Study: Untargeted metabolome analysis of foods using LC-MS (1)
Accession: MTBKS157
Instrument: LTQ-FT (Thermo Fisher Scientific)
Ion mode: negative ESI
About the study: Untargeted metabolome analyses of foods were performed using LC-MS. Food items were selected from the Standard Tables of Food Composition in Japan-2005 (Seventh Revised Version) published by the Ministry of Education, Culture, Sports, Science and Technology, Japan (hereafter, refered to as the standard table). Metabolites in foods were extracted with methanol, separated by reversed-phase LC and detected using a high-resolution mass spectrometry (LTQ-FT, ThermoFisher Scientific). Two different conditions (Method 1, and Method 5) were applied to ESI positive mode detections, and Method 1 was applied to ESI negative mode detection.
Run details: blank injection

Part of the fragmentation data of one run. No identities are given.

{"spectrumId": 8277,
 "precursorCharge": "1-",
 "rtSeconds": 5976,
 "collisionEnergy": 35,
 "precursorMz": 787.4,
 "productMz": [441.2,442.3,454.3,455.4,456.2,457.2,534.8,617.8,665.3,708.0,712.8,715.0,744.5,748.6,749.8,750.7,751.6,769.8],
 "abundance": [1,2,10,21,100,38,1,2,1,1,1,2,2,5,4,10,6,3]}

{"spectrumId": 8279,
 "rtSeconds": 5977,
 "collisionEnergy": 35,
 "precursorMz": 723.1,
 "productMz": [209.0,225.2,265.3,283.2,297.3,299.1,313.1,357.3,373.1,382.2,387.5,392.1,418.6,447.0,461.4,462.4,506.4,509.4,535.4,541.3,551.6,553.6,567.0,607.4,627.4,637.3,643.7,657.6,669.3,676.5,678.1,693.7,704.6,705.6,706.5,719.9],
 "abundance": [19,22,19,15,10,100,19,50,95,11,14,11,47,29,35,16,15,10,21,14,12,36,35,29,19,28,23,19,30,79,19,57,46,45,18,11]}

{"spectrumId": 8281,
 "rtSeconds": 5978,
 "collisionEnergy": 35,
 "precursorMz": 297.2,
 "productMz": [183.0,184.0,225.2,237.3,251.1,253.3,254.2,261.8,278.7,279.4,281.1,297.3],
 "abundance": [17,2,14,4,2,100,1,2,3,52,1,2]}

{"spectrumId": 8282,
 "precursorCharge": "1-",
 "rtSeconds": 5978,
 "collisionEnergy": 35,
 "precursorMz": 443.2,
 "productMz": [178.1,213.3,235.5,277.3,278.4,285.4,319.7,325.2,335.2,337.1,340.4,351.3,353.3,355.2,356.2,369.6,372.3,375.2,382.6,385.5,387.4,388.5,389.5,390.5,397.9,399.4,401.9,406.3,407.4,413.7,414.4,415.5,424.4,425.2,426.0,443.4],
 "abundance": [4,6,5,7,4,3,4,3,7,14,3,4,48,9,3,4,3,4,13,5,100,20,33,4,7,16,5,4,12,3,4,11,21,41,4,9]}

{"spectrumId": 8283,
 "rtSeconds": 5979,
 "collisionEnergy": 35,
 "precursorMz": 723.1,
 "productMz": [215.3,223.2,225.1,264.7,271.9,299.2,313.5,357.2,363.2,368.4,373.2,422.7,432.3,433.3,443.3,446.6,502.1,520.1,521.9,539.1,575.4,578.5,604.4,607.1,630.1,660.8,669.1,676.3,676.9,679.7,684.5,686.2,687.2,695.4,704.9,706.3],
 "abundance": [10,46,16,9,21,58,11,62,14,13,100,7,8,12,14,69,9,19,8,25,12,18,11,16,6,18,16,18,8,40,38,17,23,25,92,8]}

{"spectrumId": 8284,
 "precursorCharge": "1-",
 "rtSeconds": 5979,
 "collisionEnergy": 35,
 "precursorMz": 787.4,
 "productMz": [427.5,429.6,439.1,441.4,454.3,455.5,456.2,457.3,458.5,465.6,486.1,488.4,525.6,587.2,632.7,702.6,723.9,740.3,743.1,745.9,747.8,748.7,749.5,750.6,751.5,767.8,770.5,787.5],
 "abundance": [1,1,2,3,14,32,100,38,1,5,3,2,2,4,1,1,1,1,1,4,1,7,10,14,11,3,2,1]}

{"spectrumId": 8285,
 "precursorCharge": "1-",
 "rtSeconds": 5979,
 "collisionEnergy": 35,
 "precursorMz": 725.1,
 "productMz": [223.0,226.5,237.2,283.3,297.5,299.0,299.8,301.1,357.1,358.9,373.1,374.3,388.2,392.5,446.8,448.9,470.8,514.6,520.6,549.5,576.4,589.1,622.6,634.4,645.6,647.1,657.4,666.3,685.0,689.2,705.9,706.8,707.6,708.3,709.6,725.5],
 "abundance": [54,13,17,32,42,100,9,21,27,38,40,31,8,12,24,13,8,14,12,10,8,17,10,13,12,18,11,7,9,8,12,16,14,32,14,13]}

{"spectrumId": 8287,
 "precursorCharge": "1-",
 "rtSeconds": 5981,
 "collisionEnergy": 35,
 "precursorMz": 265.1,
 "productMz": [96.9,109.0,203.0,221.2,247.2,265.4],
 "abundance": [100,1,1,3,9,2]}

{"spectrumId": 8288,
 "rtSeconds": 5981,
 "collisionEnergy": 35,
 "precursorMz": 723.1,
 "productMz": [209.1,223.1,225.1,239.0,267.2,281.2,283.4,297.2,299.0,312.3,314.8,341.2,348.2,357.2,373.1,393.3,422.2,431.0,435.6,446.8,483.8,491.1,517.5,520.6,607.3,608.8,635.5,663.0,679.8,684.5,686.4,687.5,688.9,691.6,705.2,706.1],
 "abundance": [11,30,26,8,5,6,6,10,63,13,16,19,5,9,54,5,8,18,8,25,5,8,8,11,19,6,6,17,5,21,4,10,12,12,100,38]}

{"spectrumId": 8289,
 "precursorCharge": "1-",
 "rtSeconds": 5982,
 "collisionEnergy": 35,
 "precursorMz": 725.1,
 "productMz": [208.9,223.1,225.2,238.8,253.3,297.2,298.3,299.1,300.0,315.1,316.4,321.3,341.2,357.2,373.1,374.2,375.2,386.2,390.5,394.2,447.0,448.0,455.8,490.2,621.8,628.0,666.6,678.5,679.5,680.8,688.3,689.6,706.6,707.3,708.4,725.3],
 "abundance": [42,21,30,38,18,38,17,18,23,10,12,8,13,50,100,10,62,14,8,20,9,16,24,9,15,13,7,16,18,36,24,14,9,56,14,48]}

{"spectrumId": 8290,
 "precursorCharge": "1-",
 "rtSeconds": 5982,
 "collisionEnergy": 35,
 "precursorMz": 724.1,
 "productMz": [209.0,223.1,224.8,253.4,283.1,297.3,299.2,300.1,313.7,315.0,340.8,347.6,357.6,373.2,374.2,387.3,446.9,447.8,458.6,551.4,555.6,628.5,631.7,634.2,634.9,635.9,670.0,677.4,678.1,683.8,686.7,687.4,704.4,705.4,706.2,717.2],
 "abundance": [14,10,25,38,40,100,79,12,14,36,15,11,27,67,26,44,27,12,17,8,16,11,19,9,9,19,15,13,11,21,10,35,9,36,50,19]}

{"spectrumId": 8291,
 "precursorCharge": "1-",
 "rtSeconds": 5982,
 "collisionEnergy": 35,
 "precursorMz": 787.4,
 "productMz": [238.8,243.0,413.5,418.1,427.1,431.5,441.3,442.2,454.2,455.4,456.3,457.3,533.6,712.8,740.9,741.6,743.0,749.0,750.6,751.7,769.4],
 "abundance": [1,1,1,2,2,2,3,1,4,16,100,36,1,3,1,3,2,6,20,5,7]}

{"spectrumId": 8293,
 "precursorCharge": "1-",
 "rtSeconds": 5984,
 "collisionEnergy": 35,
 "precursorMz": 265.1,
 "productMz": [96.9,221.3,223.4,237.4,247.0,265.3],
 "abundance": [100,3,3,2,8,2]}

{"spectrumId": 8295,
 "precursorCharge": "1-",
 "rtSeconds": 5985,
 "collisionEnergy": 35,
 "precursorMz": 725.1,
 "productMz": [223.2,226.2,238.9,253.5,254.2,297.4,298.7,299.3,300.4,301.2,313.1,315.9,356.9,373.1,374.1,375.0,380.2,387.5,388.3,446.7,448.5,449.1,466.5,479.3,513.4,542.0,574.8,585.3,609.5,650.9,656.8,671.0,689.2,705.8,706.7,707.5],
 "abundance": [75,100,25,25,50,76,79,42,19,28,27,22,35,97,22,18,28,32,65,47,41,27,66,28,39,28,18,26,21,21,21,27,32,30,39,50]}

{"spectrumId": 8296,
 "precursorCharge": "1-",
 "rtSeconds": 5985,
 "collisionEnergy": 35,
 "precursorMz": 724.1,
 "productMz": [209.9,223.0,225.1,239.0,253.3,265.3,283.3,284.1,297.3,298.0,299.2,300.0,301.1,315.2,357.1,358.4,373.1,374.0,387.5,394.3,401.3,423.5,447.0,455.2,456.5,472.0,633.5,651.5,678.5,680.1,687.5,688.3,705.2,706.2,707.3,708.5],
 "abundance": [20,53,16,23,50,11,16,11,94,13,98,21,12,42,65,20,100,55,50,29,15,12,56,16,13,20,12,16,24,27,18,44,57,22,72,12]}

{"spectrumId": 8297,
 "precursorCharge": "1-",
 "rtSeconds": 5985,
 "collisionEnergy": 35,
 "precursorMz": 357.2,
 "productMz": [152.8,171.1,173.1,187.0,229.1,243.3,263.4,285.3,288.4,294.7,297.3,299.4,313.5,314.4,321.4,323.3,339.3,341.3],
 "abundance": [1,2,3,2,2,1,4,1,1,1,3,1,5,1,2,3,100,22]}

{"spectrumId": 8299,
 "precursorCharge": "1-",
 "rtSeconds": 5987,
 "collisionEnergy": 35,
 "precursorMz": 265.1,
 "productMz": [96.9,166.1,167.1,168.8,189.2,197.3,221.2,223.2,237.0,247.1,265.0],
 "abundance": [100,1,1,1,1,2,4,2,3,4,2]}

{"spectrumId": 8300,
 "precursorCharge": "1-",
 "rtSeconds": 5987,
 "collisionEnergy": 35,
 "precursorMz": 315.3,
 "productMz": [179.3,227.2,229.3,253.3,254.2,255.4,271.0,272.3,282.4,288.3,297.4],
 "abundance": [4,3,6,100,3,8,5,5,2,10,91]}

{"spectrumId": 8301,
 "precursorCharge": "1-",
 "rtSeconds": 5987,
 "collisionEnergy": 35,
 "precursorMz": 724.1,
 "productMz": [208.9,210.0,223.1,225.0,253.3,265.0,283.0,297.3,298.2,299.3,313.3,315.0,339.5,342.1,357.1,373.0,374.1,387.5,401.3,407.4,438.3,447.0,472.3,475.2,497.0,622.2,629.7,639.7,651.5,678.2,679.6,680.7,705.3,706.2,707.4,724.2],
 "abundance": [14,7,6,18,19,5,5,100,11,22,11,26,11,5,27,19,9,23,7,5,7,23,8,6,9,10,18,12,13,8,17,6,8,27,18,5]}

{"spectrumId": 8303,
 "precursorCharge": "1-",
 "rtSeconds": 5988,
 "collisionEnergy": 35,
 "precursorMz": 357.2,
 "productMz": [157.1,173.1,185.2,187.2,225.5,231.3,263.2,283.3,285.1,288.8,297.2,299.2,311.4,312.9,321.4,323.3,325.4,339.4,341.3,342.1],
 "abundance": [2,2,1,3,1,1,5,1,1,2,4,6,1,1,2,5,2,100,24,2]}

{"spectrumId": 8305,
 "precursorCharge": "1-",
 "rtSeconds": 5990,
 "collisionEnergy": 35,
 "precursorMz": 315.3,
 "productMz": [197.3,225.3,253.2,270.7,297.2,298.0,299.2],
 "abundance": [1,1,100,1,88,1,4]}

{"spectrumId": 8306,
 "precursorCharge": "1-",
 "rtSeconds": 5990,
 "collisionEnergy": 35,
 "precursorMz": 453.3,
 "productMz": [407.4,409.5,417.4,435.2],
 "abundance": [100,1,2,6]}

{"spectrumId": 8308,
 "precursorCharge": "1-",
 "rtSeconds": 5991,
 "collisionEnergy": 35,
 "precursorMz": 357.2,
 "productMz": [171.2,173.0,199.3,229.5,263.3,266.9,285.3,297.3,299.2,311.1,321.1,323.3,339.3,341.2,342.2],
 "abundance": [3,1,1,2,4,2,2,2,3,2,2,2,100,27,2]}

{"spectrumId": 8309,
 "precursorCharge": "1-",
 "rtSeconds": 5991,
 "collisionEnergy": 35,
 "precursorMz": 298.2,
 "productMz": [184.1,185.0,213.9,225.3,226.3,237.3,253.2,254.3,255.0,262.0,262.8,267.1,270.0,279.3,280.3,283.0],
 "abundance": [3,6,1,22,5,5,100,50,2,8,2,1,2,44,22,8]}

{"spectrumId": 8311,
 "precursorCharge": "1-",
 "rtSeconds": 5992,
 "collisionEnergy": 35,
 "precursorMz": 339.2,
 "productMz": [122.8,129.1,131.0,154.9,170.0,183.0,197.1,198.1,213.0,224.5,243.1,251.2,263.5,265.4,271.5,275.2,277.3,278.9,283.2,295.4,303.3,311.1,319.6,321.3,321.9,323.3],
 "abundance": [1,1,1,2,2,18,3,3,1,2,1,1,4,2,3,1,6,1,1,8,5,4,2,100,2,17]}

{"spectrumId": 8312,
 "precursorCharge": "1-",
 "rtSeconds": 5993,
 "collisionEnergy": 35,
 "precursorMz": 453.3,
 "productMz": [200.9,391.6,407.3,434.6,435.3],
 "abundance": [1,1,100,3,4]}

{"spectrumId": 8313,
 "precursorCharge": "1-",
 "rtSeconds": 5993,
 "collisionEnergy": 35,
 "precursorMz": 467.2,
 "productMz": [423.3,449.3,450.3,451.3,452.3],
 "abundance": [1,100,31,3,1]}

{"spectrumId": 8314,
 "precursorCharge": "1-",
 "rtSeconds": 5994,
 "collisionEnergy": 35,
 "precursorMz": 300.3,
 "productMz": [115.0,142.9,171.2,188.0,199.1,200.3,211.4,213.1,225.3,227.4,228.4,238.5,253.3,254.4,255.3,256.2,257.1,263.3,264.3,264.9,267.9,279.4,281.3,282.3,283.3,284.2,285.1],
 "abundance": [2,5,7,1,7,4,2,1,11,7,1,1,65,40,17,15,3,25,12,2,1,8,100,64,6,8,9]}

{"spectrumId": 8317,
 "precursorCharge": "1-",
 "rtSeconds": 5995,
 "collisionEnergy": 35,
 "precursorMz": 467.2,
 "productMz": [423.4,449.3,450.3,451.5],
 "abundance": [2,100,29,6]}

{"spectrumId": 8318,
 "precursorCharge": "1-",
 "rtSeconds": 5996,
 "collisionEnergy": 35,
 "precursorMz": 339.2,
 "productMz": [129.2,141.1,164.8,170.2,182.9,184.1,193.1,197.0,197.9,240.2,243.2,253.3,263.2,265.1,271.2,275.2,277.2,279.2,285.2,289.2,295.3,297.1,303.4,305.2,307.1,311.3,321.3,322.4,323.3,339.5],
 "abundance": [2,2,1,1,30,2,1,1,2,1,2,4,1,2,2,1,7,3,4,1,14,1,1,3,2,5,100,6,14,2]}

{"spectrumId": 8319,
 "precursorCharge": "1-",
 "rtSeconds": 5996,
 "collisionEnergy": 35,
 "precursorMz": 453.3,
 "productMz": [200.9,407.4,434.6,435.4],
 "abundance": [4,100,3,7]}

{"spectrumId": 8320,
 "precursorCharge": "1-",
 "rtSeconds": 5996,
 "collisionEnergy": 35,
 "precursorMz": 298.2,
 "productMz": [183.0,183.9,185.1,225.2,226.2,237.3,238.3,251.2,253.3,254.2,255.4,261.9,279.3,280.2,281.1,283.1,298.3],
 "abundance": [2,3,1,10,11,5,1,1,100,41,2,5,47,22,3,5,1]}

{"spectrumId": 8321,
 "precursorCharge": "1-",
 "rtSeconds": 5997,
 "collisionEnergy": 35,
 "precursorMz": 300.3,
 "productMz": [142.9,171.1,199.2,200.3,211.4,225.2,226.6,228.2,239.1,253.4,254.4,255.6,256.3,258.7,261.9,263.4,264.2,270.4,277.1,279.2,281.2,282.3,283.4,284.2,285.1,300.3],
 "abundance": [8,2,14,3,3,10,3,4,1,73,31,13,15,1,5,29,4,1,1,6,100,56,4,5,3,1]}

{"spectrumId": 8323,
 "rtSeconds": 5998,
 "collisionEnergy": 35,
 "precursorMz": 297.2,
 "productMz": [183.0,184.0,225.2,237.3,251.2,253.3,261.9,279.2],
 "abundance": [12,2,15,4,2,100,1,61]}

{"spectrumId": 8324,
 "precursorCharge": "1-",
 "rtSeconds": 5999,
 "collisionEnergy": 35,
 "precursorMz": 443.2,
 "productMz": [135.0,151.0,179.2,201.1,223.1,267.2,277.3,293.2,295.5,313.5,335.4,337.4,339.6,343.3,351.0,353.2,355.5,360.6,371.6,375.5,381.1,385.5,387.5,388.7,389.4,390.1,395.2,397.1,398.4,399.4,405.3,407.4,415.6,424.8,425.5,426.5],
 "abundance": [3,5,5,4,2,3,7,5,3,6,3,3,5,3,4,16,5,7,3,3,8,16,100,15,35,4,3,12,5,12,4,16,4,19,31,6]}

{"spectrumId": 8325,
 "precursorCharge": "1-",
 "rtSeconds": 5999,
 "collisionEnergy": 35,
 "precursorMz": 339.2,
 "productMz": [128.8,183.1,184.0,197.1,211.1,239.3,245.2,265.6,271.3,275.3,283.2,285.0,293.2,295.2,297.2,311.3,321.3,322.3,323.3,339.4],
 "abundance": [3,16,3,1,1,2,2,2,2,1,2,3,2,9,3,6,100,3,9,1]}

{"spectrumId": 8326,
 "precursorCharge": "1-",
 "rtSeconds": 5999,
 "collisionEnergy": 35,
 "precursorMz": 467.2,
 "productMz": [449.3,450.3,451.3,452.4],
 "abundance": [100,33,3,1]}

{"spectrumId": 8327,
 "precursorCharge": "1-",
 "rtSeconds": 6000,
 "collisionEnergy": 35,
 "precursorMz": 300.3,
 "productMz": [143.0,171.2,172.2,186.9,199.1,200.2,225.2,226.8,227.6,230.0,239.3,245.5,253.2,254.3,255.3,256.3,257.3,263.3,264.2,265.1,281.3,282.3,283.3,284.1,285.3],
 "abundance": [2,3,3,1,11,2,6,2,2,2,1,1,41,32,14,11,3,14,16,2,100,51,4,4,3]}

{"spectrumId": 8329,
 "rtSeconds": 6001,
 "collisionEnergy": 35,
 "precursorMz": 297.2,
 "productMz": [183.0,184.0,225.3,237.3,251.5,253.3,254.2,261.8,279.4,281.1],
 "abundance": [10,1,16,5,1,100,1,2,51,2]}

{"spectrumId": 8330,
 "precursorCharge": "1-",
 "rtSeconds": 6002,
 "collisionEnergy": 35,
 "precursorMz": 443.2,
 "productMz": [157.1,173.0,179.1,187.1,207.4,235.4,253.1,272.0,283.2,293.1,295.4,297.6,321.3,353.3,355.4,357.7,363.6,366.0,371.1,372.3,381.6,385.4,387.3,388.2,389.4,390.4,397.2,398.6,399.4,407.4,411.3,415.4,416.5,424.3,425.3,427.0],
 "abundance": [3,5,2,3,3,4,4,3,2,3,3,2,3,8,4,2,3,3,9,2,2,4,100,20,29,7,3,2,3,16,2,12,3,14,10,2]}
